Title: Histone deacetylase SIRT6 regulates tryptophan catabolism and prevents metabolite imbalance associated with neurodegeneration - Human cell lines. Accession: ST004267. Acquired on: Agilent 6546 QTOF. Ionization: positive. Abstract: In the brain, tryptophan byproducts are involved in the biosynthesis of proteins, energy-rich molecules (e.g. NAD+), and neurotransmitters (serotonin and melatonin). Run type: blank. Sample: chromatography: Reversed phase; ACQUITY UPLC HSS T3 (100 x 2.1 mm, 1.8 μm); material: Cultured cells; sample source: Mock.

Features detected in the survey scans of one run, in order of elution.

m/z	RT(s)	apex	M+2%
837.794	494	1.2e4	-
911.035	494	1.2e4	-
775.810	494	1.2e4	-
997.329	494	1.2e4	-
838.833	494	1.1e4	-
722.410	494	9.5e3	-
910.818	495	2.9e4	-
910.862	495	2.7e4	-
910.690	495	2.7e4	-
837.873	495	2.4e4	-
123.044	495	2.2e4	-
748.246	495	2.1e4	-
838.194	495	2.0e4	-
775.847	495	1.9e4	-
952.223	495	1.7e4	-
838.272	495	1.4e4	-
722.514	495	1.4e4	-
158.011	495	7.9e3	-
806.648	496	1.0e4	-
776.845	496	7.6e3	-
172.133	498	3.7e4	-
322.488	499	7.7e3	-
157.085	500	1.1e4	-
338.050	501	4.2e4	-
775.847	501	8.3e3	-
125.096	503	1.5e4	-
869.609	503	1.4e4	-
139.111	503	1.1e4	-
255.156	503	1.1e4	-
992.498	503	7.8e3	-
165.088	504	4.1e4	-
143.106	504	2.5e4	-
163.133	504	1.5e4	-
149.988	504	1.1e4	-
985.934	504	1.0e4	-
145.122	504	9.1e3	-
870.751	504	8.9e3	-
157.170	505	3.8e4	-
182.190	505	2.7e4	-
150.127	505	1.4e4	-
